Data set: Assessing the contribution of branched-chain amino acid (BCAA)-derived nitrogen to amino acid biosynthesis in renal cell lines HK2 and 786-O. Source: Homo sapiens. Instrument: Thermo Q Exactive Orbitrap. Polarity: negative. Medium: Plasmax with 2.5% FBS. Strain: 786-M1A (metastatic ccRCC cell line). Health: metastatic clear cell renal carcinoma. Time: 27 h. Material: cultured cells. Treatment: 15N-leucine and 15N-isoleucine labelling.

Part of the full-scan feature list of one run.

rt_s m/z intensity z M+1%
18 146.965 1.0e6 - -
31 157.123 9.6e5 - -
38 94.980 4.3e6 - -
55 157.123 9.1e5 - -
57 94.980 4.5e6 - -
73 100.985 1.3e6 - -
83 473.281 1.3e7 1 28
83 535.282 9.8e5 1 31
84 265.147 1.5e6 1 13
84 311.168 9.2e5 1 20
85 239.059 1.2e6 - -
85 748.527 1.2e6 1 44
85 722.512 1.2e6 1 44
85 742.538 1.2e6 1 44
85 283.263 1.1e6 1 20
85 746.511 9.1e5 - -
86 655.420 2.4e6 1 45
86 255.232 2.1e6 1 18
86 165.040 1.3e6 1 5
88 388.154 8.2e6 1 25
88 251.095 2.6e6 1 11
88 209.085 9.3e5 1 9
88 277.144 8.8e5 1 18
89 293.175 3.7e6 1 16
89 123.902 1.6e6 - -
89 404.149 1.1e6 1 28
89 309.170 1.0e6 1 21
89 269.139 9.5e5 1 16
90 157.123 1.3e6 - -
90 91.022 1.1e6 - -
92 393.227 3.9e6 1 21
92 528.272 1.3e6 1 25
92 552.272 1.1e6 1 32
92 343.169 1.0e6 1 29
93 395.243 3.8e7 1 25
93 205.159 2.6e6 1 15
93 411.238 1.9e6 1 24
93 431.219 1.1e6 1 25
93 427.232 8.4e5 1 29
94 458.238 1.8e6 1 22
94 135.066 1.2e6 - -
95 123.902 1.4e6 - -
95 500.277 1.0e6 1 28
95 474.233 9.3e5 1 24
98 339.180 2.6e6 1 20
102 237.124 4.4e6 1 13
103 129.055 2.1e6 1 5
103 231.080 1.2e6 - -
103 174.059 8.7e5 1 8
104 190.053 2.6e6 - -
104 579.332 2.5e6 - -
104 217.064 1.2e6 - -
106 183.081 2.7e8 1 10
106 182.075 1.1e7 - -
106 139.092 7.6e6 1 8
106 367.171 3.6e6 1 19
106 184.079 9.3e5 1 17
107 357.047 1.8e6 1 15
107 87.045 1.2e6 - -
108 402.192 1.8e6 1 22
108 90.971 8.4e5 - -
109 218.102 2.7e7 1 10
109 123.902 1.0e6 - -
109 281.098 9.6e5 - -
109 437.213 9.3e5 1 20
111 100.985 1.6e6 - -
111 87.045 1.2e6 - -
111 121.029 8.3e5 - -
112 94.980 5.9e6 - -
112 90.971 8.7e5 - -
115 116.928 1.0e6 - -
116 172.957 3.6e6 - -
116 194.905 1.3e6 - -
119 75.008 4.9e6 - -
121 87.045 1.1e6 - -
122 91.022 1.3e6 - -
125 75.008 1.5e7 - -
125 115.076 1.5e6 - -
127 139.092 1.3e6 - -
129 87.045 1.1e6 - -
130 75.009 1.4e7 1 0
130 101.060 1.3e6 - -
131 100.985 1.2e6 - -
132 75.008 1.5e7 1 0
144 75.008 1.6e7 1 5
149 75.008 1.5e7 - -
149 157.123 1.0e6 - -
154 91.022 1.3e6 - -
155 115.076 1.7e6 - -
155 114.936 1.1e6 1 3
156 93.034 2.5e6 - -
156 101.060 1.9e6 - -
158 183.081 5.5e8 1 10
158 182.075 2.1e7 - -
158 367.171 1.9e7 1 17
158 139.092 1.5e7 1 9
158 353.048 6.2e6 1 21
158 237.124 5.4e6 1 13
158 389.153 4.0e6 1 16
158 205.063 2.7e6 1 12
